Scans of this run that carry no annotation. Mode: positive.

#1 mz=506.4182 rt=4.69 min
# LOW [≤ 15 %]
127.0735 / 215.1126 / 471.1950 / 489.2820 / 489.3039 / 489.4475
# MID [15–50 %]
171.1305 / 377.0837 / 377.1023 / 489.3335
# HIGH [> 50 %]
88.1119 / 489.2263

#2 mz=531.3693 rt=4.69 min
# LOW [≤ 15 %]
59.0608 / 59.0668 / 119.0839 / 397.2036 / 514.4005
# HIGH [> 50 %]
531.3723

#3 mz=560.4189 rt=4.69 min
# LOW [≤ 15 %]
171.1036 / 293.2507 / 383.3285 / 525.4227 / 543.4493
# MID [15–50 %]
88.1116
# HIGH [> 50 %]
560.4266

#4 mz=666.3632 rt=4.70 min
# LOW [≤ 15 %]
509.1849 / 565.2455
# HIGH [> 50 %]
621.3098 / 666.3672

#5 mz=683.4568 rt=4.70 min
# LOW [≤ 15 %]
510.1897 / 511.1917 / 566.2482 / 621.3135
# MID [15–50 %]
567.2534 / 622.3123
# HIGH [> 50 %]
623.3152

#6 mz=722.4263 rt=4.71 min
# LOW [≤ 15 %]
509.1833 / 565.2418
# MID [15–50 %]
102.1279
# HIGH [> 50 %]
621.3086 / 722.4236

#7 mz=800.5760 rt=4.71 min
# MID [15–50 %]
184.0717
# HIGH [> 50 %]
782.5646 / 800.5735

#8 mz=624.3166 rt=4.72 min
# LOW [≤ 15 %]
223.0499 / 224.0558 / 225.0552 / 272.2082 / 273.2080 / 279.1177 / 280.1182 / 281.1209 / 336.1771 / 337.1822 / 338.1841 / 399.0636 / 435.1562 / 454.1224 / 455.1288 / 456.1313 / 510.1909 / 511.1885 / 567.2496 / 568.2563
# MID [15–50 %]
512.1925
# HIGH [> 50 %]
624.3181

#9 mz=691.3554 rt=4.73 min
# LOW [≤ 15 %]
70.0495 / 283.2823 / 640.7734 / 689.1415
# MID [15–50 %]
184.0744 / 301.1400
# HIGH [> 50 %]
71.0610 / 413.2697 / 643.2972

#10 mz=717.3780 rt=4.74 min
# LOW [≤ 15 %]
265.2619 / 519.4943 / 537.5294 / 622.3178 / 659.2519 / 699.5194 / 699.5537 / 699.5820 / 699.6071 / 700.5239
# MID [15–50 %]
97.0767 / 184.0716
# HIGH [> 50 %]
717.3804

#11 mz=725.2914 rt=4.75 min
# LOW [≤ 15 %]
623.3153 / 624.3188 / 684.2335
# HIGH [> 50 %]
643.2899 / 725.2864

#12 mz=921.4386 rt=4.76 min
# MID [15–50 %]
301.1393
# HIGH [> 50 %]
643.2903 / 921.4404

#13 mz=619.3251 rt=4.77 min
# HIGH [> 50 %]
565.2288

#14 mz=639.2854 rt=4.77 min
# LOW [≤ 15 %]
223.0513 / 224.0549 / 271.2056 / 272.2090 / 279.1138 / 280.1178 / 335.1768 / 336.1806 / 453.1217 / 454.1254 / 565.2469 / 621.3099 / 623.7522 / 623.9485
# MID [15–50 %]
509.1839 / 510.1871 / 566.2495
# HIGH [> 50 %]
622.3122

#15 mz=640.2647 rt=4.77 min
# LOW [≤ 15 %]
279.1145 / 280.1177 / 336.1800 / 337.1827 / 454.1268 / 455.1288 / 509.1858 / 566.2518 / 622.3135
# MID [15–50 %]
510.1883 / 511.1909 / 567.2534
# HIGH [> 50 %]
623.3156

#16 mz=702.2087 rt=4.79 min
# LOW [≤ 15 %]
207.0304 / 223.0626 / 266.9986 / 297.0821 / 315.0926 / 463.1333 / 503.1112 / 519.1364 / 643.2960 / 644.2945 / 651.1418 / 667.1757 / 685.1844
# MID [15–50 %]
281.0501 / 341.0172 / 429.0876 / 445.1190
# HIGH [> 50 %]
355.0699 / 371.1012 / 702.2134

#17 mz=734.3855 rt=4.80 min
# LOW [≤ 15 %]
114.0920 / 509.1766
# HIGH [> 50 %]
621.3078 / 734.3927

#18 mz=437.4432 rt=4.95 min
# LOW [≤ 15 %]
71.0887 / 150.0274 / 167.0367 / 168.0343 / 235.0560 / 276.1663 / 280.1671 / 350.3376 / 377.1886 / 377.2535 / 377.2878 / 419.3282 / 419.3815 / 419.3988
# MID [15–50 %]
88.1130 / 149.0221 / 217.0543 / 261.0428 / 420.3178
# HIGH [> 50 %]
377.1248 / 392.2841 / 437.4377

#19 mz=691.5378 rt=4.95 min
# LOW [≤ 15 %]
184.0728
# MID [15–50 %]
301.1398
# HIGH [> 50 %]
413.2654 / 691.5361

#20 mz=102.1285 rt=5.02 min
# MID [15–50 %]
60.0828
# HIGH [> 50 %]
60.0462 / 102.1264

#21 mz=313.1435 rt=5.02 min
# LOW [≤ 15 %]
59.0643 / 121.0254 / 212.1337 / 255.1388 / 281.2483 / 296.2194
# MID [15–50 %]
205.0853 / 313.1455
# HIGH [> 50 %]
91.0552 / 149.0225

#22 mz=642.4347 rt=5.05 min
# LOW [≤ 15 %]
105.0685 / 385.3012 / 505.3532 / 601.4384 / 601.4684 / 607.4048 / 625.3225 / 640.3784
# HIGH [> 50 %]
625.4110 / 642.4330

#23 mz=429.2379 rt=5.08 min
# LOW [≤ 15 %]
59.0616 / 89.1180 / 123.1145 / 165.0904 / 371.1617 / 383.3313 / 384.8748 / 412.3479
# HIGH [> 50 %]
429.2359

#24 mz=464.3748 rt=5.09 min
# LOW [≤ 15 %]
111.0954 / 165.0397 / 167.0648 / 419.3140 / 446.3782 / 447.1146 / 447.3379 / 447.3737
# MID [15–50 %]
74.0981
# HIGH [> 50 %]
464.3720

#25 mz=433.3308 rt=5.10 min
# LOW [≤ 15 %]
57.0720 / 71.0873 / 85.1024 / 99.1181 / 127.1487 / 141.1623 / 167.0312 / 275.1604 / 289.1793 / 293.1746 / 307.1865 / 416.2216 / 416.2538
# MID [15–50 %]
149.0231
# HIGH [> 50 %]
433.3318

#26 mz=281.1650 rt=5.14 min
# LOW [≤ 15 %]
121.0250 / 122.0328 / 123.0318 / 205.0849 / 206.0886
# MID [15–50 %]
207.0899 / 281.1655
# HIGH [> 50 %]
149.0213 / 150.0256 / 151.0274

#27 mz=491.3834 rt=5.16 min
# LOW [≤ 15 %]
100.1133 / 101.0700 / 101.1062 / 149.0250 / 357.2949 / 357.3103 / 459.3882
# MID [15–50 %]
59.0627
# HIGH [> 50 %]
491.3794

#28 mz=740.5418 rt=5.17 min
# LOW [≤ 15 %]
184.0756 / 350.3375 / 413.2708 / 514.4396 / 514.4597 / 514.4764 / 515.4431 / 515.4588 / 557.4714 / 616.3891 / 617.4010 / 638.4517 / 639.4420 / 639.4658 / 681.4277 / 681.4471 / 681.4958 / 682.5309 / 699.5293
# MID [15–50 %]
697.5190 / 698.5250
# HIGH [> 50 %]
740.5329

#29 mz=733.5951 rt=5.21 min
# MID [15–50 %]
184.0724 / 733.5928
# HIGH [> 50 %]
675.5413

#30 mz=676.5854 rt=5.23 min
# LOW [≤ 15 %]
658.5333 / 674.3898
# MID [15–50 %]
185.0753
# HIGH [> 50 %]
184.0725

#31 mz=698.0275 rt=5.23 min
# LOW [≤ 15 %]
698.0234
# MID [15–50 %]
515.4576 / 639.4533
# HIGH [> 50 %]
514.4572 / 638.4503

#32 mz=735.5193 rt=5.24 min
# LOW [≤ 15 %]
185.0754 / 514.4666 / 552.4650 / 552.4853 / 616.1868 / 632.3672 / 675.2263 / 676.4368 / 676.4621 / 676.4897 / 697.4869 / 697.5155 / 697.5398 / 705.5084
# MID [15–50 %]
184.0728 / 617.1738 / 676.5443
# HIGH [> 50 %]
677.5467 / 735.5302

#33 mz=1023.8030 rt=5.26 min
# LOW [≤ 15 %]
184.0697 / 262.2516 / 633.4849 / 675.5273 / 680.5544 / 698.5004 / 698.5393 / 823.4633 / 843.6172 / 903.4990 / 961.4844 / 963.5380 / 983.8873 / 988.6990 / 992.6280 / 1005.6671
# MID [15–50 %]
514.4549 / 519.4987 / 638.4501 / 675.5599 / 1023.7983
# HIGH [> 50 %]
697.5237

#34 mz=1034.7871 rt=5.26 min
# LOW [≤ 15 %]
413.2616 / 413.2777 / 414.2682 / 514.4581 / 638.4498 / 643.2700 / 643.2963 / 643.3206 / 974.4448 / 999.7689
# MID [15–50 %]
644.2951 / 1034.7996
# HIGH [> 50 %]
697.5255

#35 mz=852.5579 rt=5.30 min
# MID [15–50 %]
835.5326
# HIGH [> 50 %]
575.5005 / 852.5507

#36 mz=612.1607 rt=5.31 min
# LOW [≤ 15 %]
207.0306 / 267.0001 / 299.0594 / 371.1000 / 373.0799
# MID [15–50 %]
223.0629 / 595.1300
# HIGH [> 50 %]
281.0496 / 297.0815 / 355.0691 / 612.1600

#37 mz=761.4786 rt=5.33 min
# LOW [≤ 15 %]
185.0735 / 219.1734 / 632.3270 / 664.4698 / 688.3927 / 702.5580 / 723.5389 / 731.5167 / 744.4510
# MID [15–50 %]
184.0719 / 761.4878
# HIGH [> 50 %]
703.5625

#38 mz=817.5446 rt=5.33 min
# LOW [≤ 15 %]
217.1581 / 260.1654 / 346.1747 / 576.2608 / 632.3246 / 744.4560 / 759.5657
# MID [15–50 %]
219.1730 / 564.3395 / 688.3889 / 782.5043
# HIGH [> 50 %]
817.5409

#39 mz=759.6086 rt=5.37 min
# MID [15–50 %]
184.0725
# HIGH [> 50 %]
701.5545

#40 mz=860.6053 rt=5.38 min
# LOW [≤ 15 %]
262.2508 / 500.4803 / 536.4987 / 680.5437
# HIGH [> 50 %]
518.4879 / 842.5947 / 860.6009

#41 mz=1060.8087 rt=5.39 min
# LOW [≤ 15 %]
557.5225 / 638.4437 / 638.4606 / 652.3913 / 653.4420 / 664.4566 / 664.4858 / 670.4571 / 670.4809 / 697.5559 / 724.5259 / 724.5653 / 1043.6913
# MID [15–50 %]
697.5181
# HIGH [> 50 %]
723.5363 / 1060.7981

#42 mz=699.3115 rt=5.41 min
# LOW [≤ 15 %]
120.0903 / 146.9814 / 184.0679 / 386.2959 / 494.4972 / 514.4508 / 519.3605 / 639.1525 / 639.4436 / 653.4352
# MID [15–50 %]
119.0839 / 516.4693
# HIGH [> 50 %]
640.4603 / 654.4430

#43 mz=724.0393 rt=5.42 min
# LOW [≤ 15 %]
724.0402
# MID [15–50 %]
541.4719 / 665.4671
# HIGH [> 50 %]
540.4710 / 664.4625

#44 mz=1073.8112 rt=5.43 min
# LOW [≤ 15 %]
540.4779 / 664.4968 / 724.5425 / 724.5744
# MID [15–50 %]
664.4675
# HIGH [> 50 %]
723.5332 / 1073.8088

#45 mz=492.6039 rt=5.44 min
# LOW [≤ 15 %]
149.0244 / 366.3631 / 429.3699 / 447.3350
# HIGH [> 50 %]
102.1273

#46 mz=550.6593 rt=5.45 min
# LOW [≤ 15 %]
59.0621 / 60.0723 / 103.0828 / 104.0886 / 165.0863 / 169.0890 / 239.1460 / 301.1323 / 301.1438 / 317.1157 / 318.1076 / 351.2701 / 365.2945 / 429.3700 / 490.2256 / 490.2606 / 490.4068 / 515.3710 / 515.4800 / 533.4328 / 533.4605
# HIGH [> 50 %]
550.6627

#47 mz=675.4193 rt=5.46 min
# LOW [≤ 15 %]
657.5434
# HIGH [> 50 %]
184.0728 / 675.4209

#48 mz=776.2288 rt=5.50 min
# LOW [≤ 15 %]
207.0329 / 221.0840 / 223.0619 / 266.9981 / 297.0813 / 341.0183 / 389.1101 / 415.0358 / 519.1373
# MID [15–50 %]
281.0500 / 355.0696 / 371.1002 / 429.0876 / 445.1183 / 503.1058 / 741.1920
# HIGH [> 50 %]
776.2294

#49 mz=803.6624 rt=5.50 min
# MID [15–50 %]
184.0717
# HIGH [> 50 %]
413.2627 / 803.6596

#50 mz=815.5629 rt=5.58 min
# LOW [≤ 15 %]
626.5057 / 695.5720 / 712.4210 / 728.5048 / 733.5649 / 749.5825 / 757.5917 / 780.5386 / 803.4989 / 804.5391
# MID [15–50 %]
184.0739 / 233.1858 / 599.4962 / 652.4603 / 711.5350 / 712.5339 / 713.5458 / 798.5400 / 798.5732 / 803.5249
# HIGH [> 50 %]
219.1721 / 757.5385

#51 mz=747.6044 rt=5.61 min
# MID [15–50 %]
184.0732
# HIGH [> 50 %]
689.5539 / 747.5945

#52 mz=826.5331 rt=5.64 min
# LOW [≤ 15 %]
184.0739 / 621.4837 / 643.4664 / 767.4564 / 806.4987 / 808.5847 / 823.9177
# HIGH [> 50 %]
826.5312

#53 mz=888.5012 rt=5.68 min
# LOW [≤ 15 %]
610.3156 / 611.5353 / 628.5345 / 828.5085 / 871.5704
# HIGH [> 50 %]
806.5051 / 888.5076

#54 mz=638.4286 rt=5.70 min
# LOW [≤ 15 %]
88.1132 / 335.1786 / 453.1235 / 565.2445
# MID [15–50 %]
509.1854 / 638.4296
# HIGH [> 50 %]
621.3053

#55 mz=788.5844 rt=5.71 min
# LOW [≤ 15 %]
184.0734
# MID [15–50 %]
788.5876
# HIGH [> 50 %]
730.5366

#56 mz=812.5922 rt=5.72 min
# LOW [≤ 15 %]
184.0718 / 752.5255
# MID [15–50 %]
812.5941
# HIGH [> 50 %]
754.5375

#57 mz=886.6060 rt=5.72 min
# LOW [≤ 15 %]
103.0322 / 103.0886 / 184.0744 / 544.5040 / 550.3161 / 645.4690 / 752.4815 / 752.5144 / 752.5415 / 767.4553 / 804.5519 / 826.5178 / 827.5869 / 828.4739 / 828.5214 / 828.5961 / 828.6287 / 836.4681 / 842.5035 / 856.5481 / 868.6190
# HIGH [> 50 %]
886.6050

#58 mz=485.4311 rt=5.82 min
# LOW [≤ 15 %]
468.4409 / 483.8290
# MID [15–50 %]
59.0635
# HIGH [> 50 %]
485.4345

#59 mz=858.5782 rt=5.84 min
# LOW [≤ 15 %]
184.0713 / 185.0755 / 262.0526 / 544.3346 / 730.5083 / 756.5155 / 756.5451 / 757.5569 / 758.5279 / 758.5823 / 766.5671 / 766.5922 / 799.4851 / 800.6389 / 840.6049
# MID [15–50 %]
800.5811
# HIGH [> 50 %]
858.5818

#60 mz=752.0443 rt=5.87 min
# LOW [≤ 15 %]
184.0744 / 542.4746 / 542.4969 / 573.5034 / 595.4550 / 595.4791 / 666.4594 / 693.4316 / 719.4359 / 719.4624
# MID [15–50 %]
666.4800 / 726.5652 / 752.0488
# HIGH [> 50 %]
725.5583

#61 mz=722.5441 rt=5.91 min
# LOW [≤ 15 %]
184.0737 / 185.0781 / 280.2633 / 346.0096 / 462.7898 / 502.4975 / 520.5031 / 638.4250 / 656.3968 / 682.4483 / 693.0059 / 693.5173 / 705.4755 / 720.2388 / 720.2731
# HIGH [> 50 %]
722.5467

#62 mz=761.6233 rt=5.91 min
# MID [15–50 %]
184.0733 / 761.6200
# HIGH [> 50 %]
703.5737

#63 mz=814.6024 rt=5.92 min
# LOW [≤ 15 %]
184.0732
# MID [15–50 %]
814.6002
# HIGH [> 50 %]
756.5527

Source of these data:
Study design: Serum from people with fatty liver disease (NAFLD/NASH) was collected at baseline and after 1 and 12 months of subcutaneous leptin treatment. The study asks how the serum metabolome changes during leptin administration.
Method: positive mode QTOF
Run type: pooled QC
Title: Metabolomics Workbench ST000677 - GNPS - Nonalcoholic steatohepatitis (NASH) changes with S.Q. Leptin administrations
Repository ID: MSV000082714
